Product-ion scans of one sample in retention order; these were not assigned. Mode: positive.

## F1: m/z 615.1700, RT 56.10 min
| m/z | rel. int. |
|---|---|
| 358.0711 | 100 |
| 357.1013 | 86 |
| 359.0610 | 74 |
| 360.0647 | 43 |
| 356.1235 | 33 |
| 355.1280 | 13 |
| 582.1655 | 12 |
| 374.0966 | 6 |
| 283.0526 | 6 |
| 581.1280 | 6 |
| 284.0388 | 5 |
| 598.1321 | 5 |
| 223.0524 | 5 |
| 375.0962 | 4 |

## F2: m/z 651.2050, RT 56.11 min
| m/z | rel. int. |
|---|---|
| 633.6581 | 100 |
| 632.6320 | 88 |
| 341.3929 | 68 |
| 573.7427 | 37 |
| 183.9969 | 35 |
| 595.4648 | 31 |
| 634.7583 | 25 |
| 594.5715 | 24 |
| 377.4135 | 21 |
| 606.5963 | 19 |
| 605.6771 | 18 |
| 395.3957 | 18 |
| 591.6146 | 16 |
| 519.3663 | 15 |

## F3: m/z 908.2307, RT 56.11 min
| m/z | rel. int. |
|---|---|
| 355.0681 | 100 |
| 285.0080 | 53 |
| 359.0270 | 46 |
| 299.0602 | 36 |
| 341.0165 | 29 |
| 281.0497 | 29 |
| 305.9792 | 27 |
| 149.0442 | 16 |
| 223.0621 | 14 |
| 225.0415 | 10 |
| 429.0869 | 10 |
| 371.0985 | 6 |
| 266.9975 | 6 |
| 104.1066 | 3 |

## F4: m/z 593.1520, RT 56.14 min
| m/z | rel. int. |
|---|---|
| 575.6365 | 100 |
| 574.5596 | 40 |
| 537.3214 | 23 |
| 548.4373 | 20 |
| 576.5352 | 19 |
| 547.5375 | 16 |
| 533.5391 | 14 |
| 311.2126 | 13 |
| 339.2757 | 11 |
| 481.0173 | 10 |
| 534.6599 | 9 |
| 535.6167 | 8 |
| 489.1111 | 8 |
| 519.5704 | 8 |

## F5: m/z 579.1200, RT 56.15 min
| m/z | rel. int. |
|---|---|
| 357.0556 | 100 |
| 221.0340 | 81 |
| 417.1727 | 73 |
| 561.5842 | 65 |
| 223.0606 | 55 |
| 355.0332 | 54 |
| 491.1069 | 52 |
| 356.0266 | 33 |
| 281.1455 | 31 |
| 560.6020 | 31 |
| 415.3019 | 30 |
| 222.0981 | 29 |
| 283.0919 | 29 |
| 533.5784 | 19 |

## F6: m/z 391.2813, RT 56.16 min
| m/z | rel. int. |
|---|---|
| 391.2782 | 100 |
| 293.3017 | 94 |
| 292.2983 | 16 |
| 95.0852 | 2 |
| 109.1009 | 2 |

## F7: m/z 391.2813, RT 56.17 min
| m/z | rel. int. |
|---|---|
| 279.0630 | 100 |
| 148.9650 | 89 |
| 292.2859 | 52 |
| 113.0886 | 30 |
| 293.2681 | 27 |
| 260.9704 | 25 |
| 166.9692 | 22 |
| 71.0961 | 10 |
| 373.3852 | 10 |
| 294.3257 | 9 |
| 374.2848 | 3 |

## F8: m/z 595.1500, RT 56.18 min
| m/z | rel. int. |
|---|---|
| 577.6366 | 100 |
| 563.5031 | 75 |
| 576.6472 | 61 |
| 578.3544 | 51 |
| 549.5756 | 45 |
| 339.1635 | 44 |
| 550.5903 | 32 |
| 532.5558 | 23 |
| 535.2835 | 23 |
| 297.1649 | 20 |
| 340.2511 | 20 |
| 372.2008 | 18 |
| 446.2324 | 16 |
| 518.0798 | 14 |

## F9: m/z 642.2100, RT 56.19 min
| m/z | rel. int. |
|---|---|
| 355.2861 | 100 |
| 624.6389 | 50 |
| 623.5913 | 41 |
| 283.3004 | 16 |
| 284.3557 | 13 |
| 356.2498 | 12 |
| 269.2360 | 12 |
| 597.4753 | 10 |
| 387.2747 | 10 |
| 329.2471 | 10 |
| 328.2328 | 9 |
| 357.0832 | 9 |
| 578.3243 | 8 |
| 579.3648 | 8 |

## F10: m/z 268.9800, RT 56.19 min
| m/z | rel. int. |
|---|---|
| 268.9773 | 100 |
| 253.9540 | 1 |

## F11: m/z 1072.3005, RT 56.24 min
| m/z | rel. int. |
|---|---|
| 1038.4353 | 100 |
| 355.0843 | 42 |
| 429.1870 | 32 |
| 1037.7352 | 27 |
| 356.1488 | 20 |
| 503.1642 | 17 |
| 281.1128 | 17 |
| 430.1232 | 15 |
| 504.2499 | 12 |
| 371.0620 | 11 |
| 341.0807 | 10 |
| 446.2244 | 8 |
| 282.0845 | 7 |
| 1022.2521 | 7 |

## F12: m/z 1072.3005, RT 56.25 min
| m/z | rel. int. |
|---|---|
| 1037.2299 | 100 |
| 355.0131 | 54 |
| 429.1189 | 29 |
| 503.1795 | 26 |
| 280.9755 | 13 |
| 1036.2089 | 12 |
| 445.0733 | 12 |
| 371.0957 | 11 |
| 341.0436 | 10 |
| 577.1265 | 8 |
| 519.2198 | 4 |
| 325.0157 | 4 |
| 266.9665 | 4 |
| 415.2016 | 3 |

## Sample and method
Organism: Mus musculus
Mass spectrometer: LTQ Orbitrap Velos
Time: 1 days
Method: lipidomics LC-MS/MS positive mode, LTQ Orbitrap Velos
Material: lung
Title: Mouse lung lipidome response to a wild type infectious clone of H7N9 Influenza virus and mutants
